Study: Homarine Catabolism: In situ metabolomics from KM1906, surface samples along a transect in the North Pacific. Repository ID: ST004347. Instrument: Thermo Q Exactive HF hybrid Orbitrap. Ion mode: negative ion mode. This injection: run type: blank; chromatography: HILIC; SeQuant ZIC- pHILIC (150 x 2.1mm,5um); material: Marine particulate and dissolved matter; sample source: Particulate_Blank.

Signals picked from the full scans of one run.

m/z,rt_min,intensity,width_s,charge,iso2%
152.034,14.97,6.7e4,6,-,-
80.011,14.99,7.1e4,27,-,-
240.871,15.02,3.4e5,38,-,-
211.277,15.02,1.1e5,5,-,-
160.892,15.02,5.8e4,6,-,-
227.051,15.03,9.9e4,42,-,-
91.029,15.05,3.8e5,16,-,-
131.035,15.05,3.0e5,4,-,-
120.056,15.05,2.8e5,8,-,-
148.051,15.05,2.8e5,8,-,-
92.024,15.05,2.7e5,7,-,-
105.045,15.05,2.6e5,8,-,-
238.870,15.05,2.5e5,33,-,-
136.051,15.05,2.3e5,8,-,-
82.029,15.05,2.3e5,5,-,-
171.067,15.05,2.0e5,14,-,-
166.054,15.05,1.5e5,86,-,-
177.077,15.05,1.4e5,16,-,-
162.066,15.05,1.3e5,25,-,-
144.056,15.05,1.1e5,14,-,-
198.078,15.05,1.0e5,14,-,-
93.008,15.05,9.1e4,10,-,-
94.029,15.05,7.8e4,5,-,-
242.873,15.06,1.6e5,34,-,-
311.169,15.06,7.2e4,21,-,-
112.998,15.06,6.2e4,8,-,-
175.024,15.08,7.9e4,6,-,-
90.970,15.09,3.8e5,77,-,-
162.893,15.09,9.1e4,24,-,-
143.070,15.09,5.1e4,7,-,-
239.871,15.11,1.5e5,39,-,-
95.024,15.11,1.4e5,35,-,-
98.966,15.11,1.3e5,7,-,-
111.055,15.11,9.8e4,35,-,-
189.077,15.11,9.4e4,13,-,-
187.062,15.11,8.1e4,18,-,-
81.045,15.14,1.4e5,10,-,-
193.973,15.14,5.0e4,7,-,-
103.998,15.15,1.7e5,28,-,-
86.024,15.15,1.7e5,40,-,-
98.024,15.15,1.6e5,14,-,-
124.051,15.15,1.2e5,32,-,-
350.861,15.15,8.4e4,56,-,-
146.024,15.15,6.5e4,14,-,-
227.201,15.15,5.6e4,8,-,-
156.000,15.17,1.8e5,40,-,-
254.919,15.17,1.2e5,20,-,-
237.124,15.17,9.0e4,8,-,-
173.957,15.17,6.5e4,14,-,-
136.978,15.17,5.9e4,29,-,-
136.891,15.17,5.6e4,5,-,-
88.987,15.18,2.0e5,44,-,-
128.967,15.18,1.3e5,52,-,-
92.959,15.18,6.1e4,7,-,-
157.011,15.20,1.2e5,46,-,-
125.035,15.20,1.1e5,24,-,-
100.039,15.20,5.4e4,9,-,-
236.870,15.23,1.9e5,40,-,-
114.935,15.23,6.1e4,28,-,-
61.115,15.24,1.2e5,19,-,-
63.961,15.24,5.4e4,15,-,-
98.966,15.26,7.9e4,6,-,-
143.070,15.26,6.5e4,18,-,-
316.847,15.26,4.5e4,7,-,-
252.921,15.27,2.1e5,73,-,-
61.001,15.29,1.7e5,9,-,-
142.962,15.29,7.4e4,11,-,-
249.970,15.29,6.2e4,10,-,-
109.941,15.29,5.3e4,17,-,-
68.013,15.30,3.2e5,13,-,-
96.968,15.30,2.6e5,8,-,-
186.078,15.30,1.3e5,25,-,-
114.019,15.30,1.2e5,32,-,-
121.040,15.30,1.1e5,9,-,-
189.078,15.30,1.0e5,8,-,-
93.008,15.30,9.8e4,14,-,-
161.046,15.30,9.2e4,11,-,-
74.024,15.30,7.7e4,17,-,-
67.029,15.30,6.9e4,7,-,-
82.040,15.32,1.6e5,11,-,-
110.035,15.33,1.7e5,10,-,-
150.066,15.33,1.4e5,11,-,-
65.997,15.33,1.3e5,21,-,-
147.067,15.33,1.1e5,28,-,-
111.019,15.33,8.1e4,18,-,-
146.071,15.33,7.7e4,8,-,-
144.056,15.33,7.4e4,7,-,-
134.071,15.33,7.0e4,9,-,-
283.630,15.33,5.0e4,5,-,-
227.058,15.36,1.1e5,9,-,-
138.937,15.38,2.6e5,17,-,-
61.001,15.40,2.6e5,27,-,-
98.966,15.40,8.8e4,8,-,-
146.024,15.40,5.6e4,8,-,-
156.999,15.40,5.1e4,27,-,-
212.132,15.41,1.2e5,110,-,-
135.035,15.43,6.7e4,9,-,-
96.942,15.43,6.6e4,7,-,-
119.975,15.47,7.1e4,11,-,-
210.972,15.49,1.3e5,48,-,-
157.086,15.49,6.4e4,7,-,-
98.966,15.50,7.8e4,6,-,-
77.968,15.52,1.4e5,139,-,-
206.163,15.53,5.9e4,7,-,-
87.019,15.55,4.0e4,10,-,-
132.056,15.56,3.8e5,6,-,-
145.051,15.56,2.6e5,5,-,-
136.051,15.56,2.0e5,5,-,-
134.035,15.56,1.4e5,7,-,-
81.045,15.56,1.3e5,14,-,-
136.891,15.56,7.2e4,12,-,-
249.970,15.56,6.2e4,6,-,-
124.046,15.56,4.4e4,10,-,-
254.918,15.58,7.5e4,26,-,-
283.630,15.58,4.6e4,14,-,-
288.950,15.61,8.4e4,38,-,-
156.999,15.61,5.4e4,9,-,-
123.978,15.61,4.4e4,12,-,-
325.184,15.62,7.4e4,30,-,-
196.910,15.62,5.7e4,12,-,-
135.035,15.64,6.6e4,5,-,-
105.045,15.65,1.6e5,10,-,-
118.040,15.65,1.4e5,5,-,-
111.055,15.65,8.0e4,7,-,-
196.903,15.67,1.5e5,29,-,-
237.124,15.67,6.8e4,24,-,-
124.047,15.67,4.1e4,7,-,-
96.909,15.70,9.3e4,6,-,-
87.019,15.70,5.5e4,10,-,-
96.969,15.72,2.1e5,50,-,-
88.003,15.73,4.7e4,8,-,-
134.894,15.75,1.6e5,62,-,-
99.925,15.75,1.3e5,38,-,-
125.899,15.75,5.0e4,14,-,-
273.883,15.78,1.4e5,66,-,-
118.926,15.78,1.2e5,69,-,-
136.978,15.78,6.2e4,45,-,-
132.056,15.79,3.6e5,6,-,-
95.024,15.79,1.2e5,7,-,-
98.966,15.79,1.0e5,22,-,-
192.911,15.81,1.8e5,71,-,-
237.124,15.82,7.0e4,12,-,-
206.163,15.82,5.4e4,12,-,-
145.051,15.84,2.6e5,7,-,-
122.035,15.84,1.7e5,9,-,-
157.051,15.84,1.5e5,6,-,-
134.035,15.84,1.5e5,10,-,-
171.067,15.84,1.5e5,12,-,-
159.067,15.84,1.5e5,9,-,-
107.024,15.84,1.4e5,5,-,-
131.035,15.84,1.3e5,6,-,-
123.055,15.84,1.2e5,7,-,-
130.040,15.84,1.1e5,5,-,-
110.035,15.84,9.6e4,11,-,-
65.997,15.84,9.6e4,7,-,-
100.039,15.84,6.0e4,6,-,-
114.933,15.85,1.7e5,43,-,-
61.017,15.87,2.8e5,13,-,-
212.235,15.87,1.2e5,15,-,-
96.909,15.87,9.6e4,11,-,-
74.024,15.87,7.9e4,9,-,-
112.998,15.87,7.2e4,44,-,-
76.997,15.87,6.9e4,52,-,-
97.009,15.87,6.7e4,16,-,-
71.013,15.87,6.2e4,5,-,-
215.082,15.87,5.0e4,5,-,-
115.003,15.88,8.3e4,40,-,-
200.986,15.90,8.4e4,18,-,-
146.024,15.90,6.6e4,35,-,-
253.922,15.90,6.2e4,13,-,-
211.277,15.91,1.2e5,70,-,-
170.027,15.91,5.2e4,10,-,-
193.972,15.91,4.8e4,14,-,-
151.039,15.91,4.4e4,15,-,-
114.935,15.93,7.4e4,24,-,-
196.910,15.93,5.8e4,23,-,-
117.928,15.94,3.7e5,55,-,-
212.130,15.96,9.7e4,8,-,-
316.890,15.96,6.5e4,17,-,-
165.040,15.97,5.7e4,10,-,-
124.027,15.97,4.9e4,10,-,-
129.018,15.97,4.7e4,7,-,-
227.201,15.99,7.1e4,11,-,-
192.951,15.99,6.1e4,5,-,-
325.184,16.00,6.2e4,30,-,-
158.016,16.00,4.6e4,14,-,-
117.928,16.05,2.7e5,11,-,-
234.923,16.05,5.4e4,12,-,-
249.970,16.06,7.1e4,16,-,-
96.909,16.06,6.4e4,6,-,-
350.861,16.08,5.9e4,5,-,-
72.992,16.08,5.5e4,10,-,-
143.070,16.08,5.3e4,5,-,-
206.163,16.09,5.9e4,12,-,-
162.066,16.12,8.5e4,5,-,-
189.077,16.12,8.4e4,10,-,-
214.080,16.14,3.8e5,10,-,-
132.056,16.14,3.7e5,7,-,-
91.029,16.14,3.3e5,8,-,-
68.013,16.14,2.8e5,6,-,-
